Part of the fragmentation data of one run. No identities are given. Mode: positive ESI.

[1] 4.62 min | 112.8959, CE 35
112.896	999
95.025	295
79.903	293

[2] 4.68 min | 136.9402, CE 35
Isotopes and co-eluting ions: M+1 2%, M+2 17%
119.036	999
110.035	917
94.040	806
81.070	579
55.029	484
92.025	382
82.041	367
67.055	346
95.086	308
82.876	276

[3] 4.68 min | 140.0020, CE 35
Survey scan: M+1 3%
69.034	999
107.228	404
106.455	370
81.392	353
55.507	324
57.844	312
97.682	310

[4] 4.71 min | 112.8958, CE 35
112.896	999
61.961	747
95.024	693
80.892	636
79.001	599

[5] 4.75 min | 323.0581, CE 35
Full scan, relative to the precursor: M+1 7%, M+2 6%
323.059	999
89.060	288
191.017	176
190.012	167
297.194	156
114.893	140
136.065	132
237.989	109
71.938	106

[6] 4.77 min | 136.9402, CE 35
119.036	999
110.035	854
94.040	634
81.070	584
71.989	372
133.915	305

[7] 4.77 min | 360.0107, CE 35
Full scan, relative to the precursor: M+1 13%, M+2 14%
360.012	999
227.969	276
116.053	253
126.112	150
117.150	144
200.258	144
103.982	134
70.008	121
150.869	119
248.249	118

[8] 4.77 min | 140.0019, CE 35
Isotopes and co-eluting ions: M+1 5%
69.034	999
56.223	634
61.346	603
102.772	591
65.563	522
80.826	510
88.472	504
132.889	500
51.030	473

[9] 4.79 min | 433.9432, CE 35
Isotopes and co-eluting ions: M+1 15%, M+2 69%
360.012	999
59.061	274
149.968	124
120.089	106
149.977	104
150.004	100
130.031	98
150.013	96
149.995	93
233.180	89

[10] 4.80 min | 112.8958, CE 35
112.896	999
108.350	766
65.853	566
52.810	530

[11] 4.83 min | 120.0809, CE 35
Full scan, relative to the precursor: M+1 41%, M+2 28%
120.081	999
103.055	659
95.050	239
91.054	156
108.123	136

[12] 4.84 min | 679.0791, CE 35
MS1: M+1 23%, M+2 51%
360.012	999
112.896	404
322.056	317

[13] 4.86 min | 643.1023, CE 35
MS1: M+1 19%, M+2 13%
360.012	999
227.969	48

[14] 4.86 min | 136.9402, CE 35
110.035	999
119.036	851
81.070	447
95.086	392
115.066	318
114.926	299
76.882	293
112.846	288
89.998	279

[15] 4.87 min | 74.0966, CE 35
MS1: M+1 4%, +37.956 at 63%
74.097	999
64.816	70

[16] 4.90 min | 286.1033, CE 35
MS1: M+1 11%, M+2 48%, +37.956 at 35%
152.057	999
153.061	366
154.063	187
153.054	115
156.052	63
135.031	50
153.041	50
114.030	41

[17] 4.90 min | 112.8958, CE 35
95.024	999
71.977	717

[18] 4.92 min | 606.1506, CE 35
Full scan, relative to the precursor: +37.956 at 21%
322.056	999
323.059	664
190.013	47

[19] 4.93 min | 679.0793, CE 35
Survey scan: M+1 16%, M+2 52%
360.012	999
112.896	416
322.056	338
227.969	45

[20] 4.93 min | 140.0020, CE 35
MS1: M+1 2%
69.034	999
80.080	455
126.077	438

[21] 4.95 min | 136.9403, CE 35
110.035	999
119.035	952
94.040	679
81.070	508
114.882	477
122.900	315
95.086	301
88.001	273

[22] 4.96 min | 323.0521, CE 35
89.060	999
190.013	918
191.018	585
170.969	443
319.269	436
55.060	436
91.892	403
195.177	383
65.982	378
56.977	350

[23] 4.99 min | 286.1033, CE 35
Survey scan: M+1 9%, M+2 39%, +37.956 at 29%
152.057	999
153.061	361
154.063	170
153.054	106
135.031	45
114.030	42

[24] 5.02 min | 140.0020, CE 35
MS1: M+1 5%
69.034	999
66.893	639
59.916	514

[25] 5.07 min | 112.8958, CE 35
112.896	999
95.024	811
54.073	354

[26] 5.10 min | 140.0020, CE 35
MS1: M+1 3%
69.034	999
127.036	971
134.180	946

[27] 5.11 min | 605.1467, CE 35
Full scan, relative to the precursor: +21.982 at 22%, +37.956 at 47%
322.056	999
112.896	878
114.893	472
230.934	357
64.884	355
276.279	337
82.902	328
235.902	312
168.928	281

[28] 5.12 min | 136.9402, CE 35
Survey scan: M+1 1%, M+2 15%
119.036	999
110.035	965
94.040	733
82.040	199

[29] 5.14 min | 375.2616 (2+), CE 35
112.896	999
83.050	999
702.719	623
107.893	586
233.096	582
445.416	579
56.004	543
343.778	515
633.671	511
85.270	500

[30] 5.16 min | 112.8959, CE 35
112.896	999
102.956	235
72.078	207

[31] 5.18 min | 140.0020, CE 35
74.097	999
97.205	71
55.530	63
52.732	61
52.216	58
76.120	56
51.487	54
54.378	54

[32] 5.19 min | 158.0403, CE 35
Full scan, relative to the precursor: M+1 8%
158.041	999
74.097	178
132.061	164
59.049	106
67.011	104
149.131	101

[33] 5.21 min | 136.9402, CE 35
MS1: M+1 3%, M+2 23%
119.036	999
81.070	595
88.885	548
54.989	504

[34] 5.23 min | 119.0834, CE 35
58.066	999
59.073	556
59.069	261
60.077	156

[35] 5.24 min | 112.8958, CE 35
112.896	999
90.710	335
75.829	329
52.166	289
81.489	281
51.422	278
69.155	276
55.677	272

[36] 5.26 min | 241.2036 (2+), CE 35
58.066	999
98.976	446
342.265	371
241.205	285
123.117	231
81.070	192
116.986	163
177.008	101
84.081	95
343.268	57

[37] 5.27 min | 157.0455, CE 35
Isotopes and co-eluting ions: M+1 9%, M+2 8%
157.046	999
131.066	158
75.100	147
148.911	115
80.914	99

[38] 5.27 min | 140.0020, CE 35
74.097	999
98.985	440
114.089	66
52.935	57

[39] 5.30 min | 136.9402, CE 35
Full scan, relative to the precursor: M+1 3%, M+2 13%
110.035	999
119.036	868
81.070	614
94.040	488
58.970	396
51.897	373
81.051	367

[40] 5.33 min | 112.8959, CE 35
112.896	999
104.517	492
54.495	482
53.816	460
102.527	460
80.835	457
63.592	439
59.483	424

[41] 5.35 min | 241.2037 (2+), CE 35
98.976	999
116.986	261
177.008	214
173.548	196
140.002	173
58.065	127
158.013	96
134.997	90
52.672	79
181.006	74

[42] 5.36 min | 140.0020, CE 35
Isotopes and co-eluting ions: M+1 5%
98.985	999
74.097	952
69.034	531
104.958	463
54.054	387

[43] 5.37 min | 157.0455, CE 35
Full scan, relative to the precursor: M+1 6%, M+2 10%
71.991	999
117.233	974
59.142	940

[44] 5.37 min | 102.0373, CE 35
60.045	999
102.038	598
74.006	591
61.029	301
71.105	84

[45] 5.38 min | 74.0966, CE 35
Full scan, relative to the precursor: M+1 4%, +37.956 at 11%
74.097	999
54.526	27

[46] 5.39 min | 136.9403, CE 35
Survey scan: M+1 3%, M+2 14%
119.036	999
81.070	997
93.020	590
99.130	563
122.835	558

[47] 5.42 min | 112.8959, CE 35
112.896	999
59.935	278
74.986	224
101.935	224

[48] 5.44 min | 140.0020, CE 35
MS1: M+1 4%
69.034	999
55.043	861
55.008	633

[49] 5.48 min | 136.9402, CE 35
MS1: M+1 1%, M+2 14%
119.036	999
81.070	920
110.035	706
94.041	575
55.029	534
95.086	456
77.971	426
73.991	417
52.024	397

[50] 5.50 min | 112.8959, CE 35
112.896	999
51.987	229
79.968	227

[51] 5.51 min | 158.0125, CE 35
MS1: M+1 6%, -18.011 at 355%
58.066	999
57.070	234
55.057	233
74.950	207

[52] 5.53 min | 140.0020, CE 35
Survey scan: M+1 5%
60.666	999
108.208	984
69.034	924
135.849	918
56.746	871
59.230	834
63.002	833
66.783	827
60.797	811
58.712	801

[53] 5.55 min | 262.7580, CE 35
112.896	999
114.894	514
59.049	207
142.033	104
187.841	71
147.022	70
138.872	63

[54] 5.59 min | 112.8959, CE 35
112.896	999
95.024	341
95.008	317
108.063	284

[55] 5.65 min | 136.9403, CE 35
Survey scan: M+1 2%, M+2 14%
119.036	999
91.055	901
81.070	833
51.016	530

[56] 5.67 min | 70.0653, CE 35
70.066	999
53.807	143

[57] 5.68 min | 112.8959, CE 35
112.896	999
95.155	236
65.743	235
75.117	219
82.647	218
67.404	215
74.969	208

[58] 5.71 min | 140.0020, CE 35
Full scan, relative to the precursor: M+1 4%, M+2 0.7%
69.034	999
116.095	710
113.741	709
87.360	658
56.543	638
63.582	600
99.075	587

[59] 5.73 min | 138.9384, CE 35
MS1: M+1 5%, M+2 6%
69.034	999
93.070	456
121.040	410
53.965	380
94.930	348

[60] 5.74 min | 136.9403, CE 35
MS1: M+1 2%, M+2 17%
81.070	999
119.035	852
110.035	655
108.077	540
63.896	522
86.886	504
57.908	495

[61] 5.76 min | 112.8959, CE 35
112.896	999
108.042	270
106.052	219

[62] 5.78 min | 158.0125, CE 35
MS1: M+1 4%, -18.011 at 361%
70.065	999
58.065	662
71.043	450
84.035	401
132.916	394
73.896	377

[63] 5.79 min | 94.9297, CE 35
94.930	999
53.998	813
53.030	492

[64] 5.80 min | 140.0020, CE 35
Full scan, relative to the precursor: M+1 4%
69.034	999
60.541	700
89.496	620
81.644	570
63.918	569
84.575	555
75.637	545
68.796	544
75.744	534
78.678	514

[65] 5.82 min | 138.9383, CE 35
69.034	999
103.055	374
104.939	360

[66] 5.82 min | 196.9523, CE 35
57.568	999
82.180	887
79.297	812
72.038	796
154.463	792
85.030	782
104.295	780
51.873	752
108.830	731
53.671	725

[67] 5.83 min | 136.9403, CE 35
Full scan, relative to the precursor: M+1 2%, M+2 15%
81.070	999
119.036	550
115.947	468

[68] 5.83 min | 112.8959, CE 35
112.896	999
72.535	261
97.358	241
54.512	238
85.317	237
51.136	237
50.933	232

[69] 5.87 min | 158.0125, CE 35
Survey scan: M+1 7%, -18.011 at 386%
117.082	999
54.917	763

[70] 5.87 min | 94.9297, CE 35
53.998	999
94.929	545
81.299	515
53.320	491
51.504	482

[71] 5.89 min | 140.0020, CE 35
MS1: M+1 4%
110.632	999
102.189	942
91.069	882
118.481	875
60.836	810
106.640	804

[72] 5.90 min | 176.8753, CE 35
176.876	999
118.087	680
136.062	226
91.911	212
72.087	202
80.058	184
51.946	182
143.931	176

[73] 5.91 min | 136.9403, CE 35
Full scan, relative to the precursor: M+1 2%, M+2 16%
81.070	999
119.036	738
110.035	513
124.034	467
84.936	446
129.938	369

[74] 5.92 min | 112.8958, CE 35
112.896	999
91.107	265
60.008	257

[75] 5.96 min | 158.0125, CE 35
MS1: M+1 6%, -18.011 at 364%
58.065	999
135.112	608
68.888	602
70.065	524

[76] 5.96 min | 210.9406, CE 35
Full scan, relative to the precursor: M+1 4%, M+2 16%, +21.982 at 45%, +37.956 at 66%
59.050	999
173.547	205
61.421	105
131.596	88
112.896	86
65.810	82
70.621	81
117.091	79
189.365	78
55.502	73

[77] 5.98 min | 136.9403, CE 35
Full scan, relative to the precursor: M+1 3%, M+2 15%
119.036	999
81.070	574
88.956	351
69.026	348

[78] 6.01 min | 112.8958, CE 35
112.896	999
75.190	673
88.277	607
82.435	568

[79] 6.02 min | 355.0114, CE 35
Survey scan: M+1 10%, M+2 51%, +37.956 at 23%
207.999	999
355.012	484
160.061	138
247.093	121
201.087	107
309.009	102
97.076	84
240.922	70
70.018	65
78.896	64

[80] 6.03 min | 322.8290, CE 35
89.060	999
116.880	234
178.127	194
123.930	180
53.964	164

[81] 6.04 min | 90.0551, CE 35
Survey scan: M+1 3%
90.055	999
62.986	183

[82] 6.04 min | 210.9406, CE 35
59.050	999
173.533	148
52.208	92
101.389	88
178.733	87
111.133	83
196.569	81
89.530	79
187.267	79
114.028	78

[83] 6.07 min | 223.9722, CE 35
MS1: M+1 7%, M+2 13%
223.973	999
107.026	708
66.962	708
78.931	640

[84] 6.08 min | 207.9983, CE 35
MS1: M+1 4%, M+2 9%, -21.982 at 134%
74.060	999
207.999	949
149.060	676
130.923	616
56.073	571
74.036	546
67.976	509
97.944	504

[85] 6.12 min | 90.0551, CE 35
90.055	999
57.293	522
53.419	469
88.122	428
71.406	400
74.863	385
53.848	382
56.333	378
57.645	354

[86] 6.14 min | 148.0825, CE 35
84.045	999
102.056	163
130.051	129

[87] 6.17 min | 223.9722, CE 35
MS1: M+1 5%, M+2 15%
174.018	999
184.242	993
181.741	958
114.825	933
88.570	899
116.973	890
173.170	885
80.219	863

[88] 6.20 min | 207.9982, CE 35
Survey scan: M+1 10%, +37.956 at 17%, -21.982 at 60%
149.060	999
93.885	674
149.999	579
149.968	536

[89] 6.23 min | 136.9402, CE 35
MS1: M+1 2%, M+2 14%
119.035	999
81.070	823
110.035	667
82.040	612
94.040	464
59.038	434
92.025	422
105.921	390
63.976	388

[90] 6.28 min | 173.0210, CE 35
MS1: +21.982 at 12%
98.985	999
70.066	193

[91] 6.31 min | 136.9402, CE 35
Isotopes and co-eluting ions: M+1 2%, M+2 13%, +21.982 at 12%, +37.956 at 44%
119.036	999
81.070	518
110.036	407
110.017	332
76.021	312
92.947	305
102.075	295

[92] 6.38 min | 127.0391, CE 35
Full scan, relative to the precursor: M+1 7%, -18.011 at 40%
127.039	999
53.039	880
84.081	839
99.044	750
81.034	597
109.029	592
53.002	413
56.955	313

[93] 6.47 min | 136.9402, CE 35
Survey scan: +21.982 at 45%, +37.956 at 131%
119.035	999
81.070	744
72.028	702

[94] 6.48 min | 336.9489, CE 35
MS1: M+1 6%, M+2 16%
336.950	999
156.886	418
318.939	348
174.896	331
71.086	180
57.070	157
103.076	148
136.977	112

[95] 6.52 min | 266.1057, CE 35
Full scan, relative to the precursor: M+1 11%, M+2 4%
127.040	999
220.101	973
61.011	804
133.032	804
266.105	763
248.113	625
175.783	616
175.956	558
58.017	492
51.069	484

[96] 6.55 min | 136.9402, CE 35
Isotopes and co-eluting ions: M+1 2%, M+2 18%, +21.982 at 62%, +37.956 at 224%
81.071	999
119.036	476
62.074	413
103.102	352

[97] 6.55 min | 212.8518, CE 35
212.853	999
173.547	664
87.587	198
73.790	173
81.290	163
165.290	158
92.399	158
79.361	155
84.434	148
87.591	142

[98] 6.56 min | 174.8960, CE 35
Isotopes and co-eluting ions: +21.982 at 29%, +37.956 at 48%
100.076	999
132.082	274
126.052	210
151.938	207

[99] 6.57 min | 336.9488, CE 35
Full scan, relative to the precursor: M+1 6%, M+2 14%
336.951	999
59.049	633
156.886	352
103.076	343
174.897	298
85.102	236
271.025	213
198.074	198
296.275	191
331.147	186

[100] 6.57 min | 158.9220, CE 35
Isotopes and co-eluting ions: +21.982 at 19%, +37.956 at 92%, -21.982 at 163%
72.056	999
72.081	186
149.994	154
107.895	150

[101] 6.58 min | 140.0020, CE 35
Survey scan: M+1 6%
98.985	999
69.034	364
86.094	163
84.585	155

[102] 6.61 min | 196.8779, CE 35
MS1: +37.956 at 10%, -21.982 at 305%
196.878	999
65.187	318
169.661	303
57.259	287
152.403	275
81.323	271
128.294	270

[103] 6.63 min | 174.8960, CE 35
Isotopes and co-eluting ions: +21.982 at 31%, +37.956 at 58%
100.076	999
119.380	259
169.365	231
142.156	218
88.014	209
60.738	209
54.562	207
79.316	198

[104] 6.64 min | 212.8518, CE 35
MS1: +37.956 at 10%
212.853	999
94.930	340
190.210	190
208.169	167
70.085	158

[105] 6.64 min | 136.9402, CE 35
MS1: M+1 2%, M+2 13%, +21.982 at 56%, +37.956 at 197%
81.070	999
116.880	578
117.972	530

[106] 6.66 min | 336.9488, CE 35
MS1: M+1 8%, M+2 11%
336.950	999
59.049	739
103.076	679
71.086	519
57.070	471
50.016	398
174.896	360
287.916	339
56.038	332
86.032	293

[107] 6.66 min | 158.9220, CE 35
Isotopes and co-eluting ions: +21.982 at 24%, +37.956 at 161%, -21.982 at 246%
55.578	999
60.848	996
136.478	994
111.977	916
88.232	900
96.028	897
57.555	895
120.154	878
77.441	861
71.331	789

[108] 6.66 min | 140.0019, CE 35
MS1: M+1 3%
98.985	999
69.034	812
126.711	599
79.732	540
73.445	436

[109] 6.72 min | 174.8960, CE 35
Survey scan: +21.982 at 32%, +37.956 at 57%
100.076	999
109.082	255
71.943	249
147.809	248
55.062	240

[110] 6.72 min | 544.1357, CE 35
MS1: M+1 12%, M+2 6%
544.137	999
212.852	170
208.129	78
134.174	75
197.861	70
87.073	68
467.214	65

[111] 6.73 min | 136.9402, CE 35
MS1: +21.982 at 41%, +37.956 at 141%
81.070	999
119.036	894
110.035	726
85.881	660

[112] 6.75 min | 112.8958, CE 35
112.896	999
82.020	496
84.899	470
99.928	459

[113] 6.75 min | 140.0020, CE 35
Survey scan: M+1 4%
98.985	999
69.034	897
86.159	665
137.767	636
75.266	541
80.317	523
59.330	500
69.902	484
53.245	456

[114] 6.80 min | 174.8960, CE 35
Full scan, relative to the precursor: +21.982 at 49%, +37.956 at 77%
100.076	999
51.017	268
59.964	251
84.031	235

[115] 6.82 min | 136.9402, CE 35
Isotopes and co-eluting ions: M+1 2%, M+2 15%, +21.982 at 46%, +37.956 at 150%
81.070	999
119.035	956
110.035	919

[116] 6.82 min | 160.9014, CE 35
160.902	999
84.081	457
64.492	424
65.837	376
61.313	354
99.412	344
83.309	343

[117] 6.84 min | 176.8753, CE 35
176.876	999
111.079	196
81.049	144
63.075	131
136.067	128

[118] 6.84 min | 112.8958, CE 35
112.896	999
98.600	882
61.522	727
51.121	712
54.532	670

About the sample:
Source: Vibrio cholerae
Instrument: Thermo Fusion Orbitrap
Study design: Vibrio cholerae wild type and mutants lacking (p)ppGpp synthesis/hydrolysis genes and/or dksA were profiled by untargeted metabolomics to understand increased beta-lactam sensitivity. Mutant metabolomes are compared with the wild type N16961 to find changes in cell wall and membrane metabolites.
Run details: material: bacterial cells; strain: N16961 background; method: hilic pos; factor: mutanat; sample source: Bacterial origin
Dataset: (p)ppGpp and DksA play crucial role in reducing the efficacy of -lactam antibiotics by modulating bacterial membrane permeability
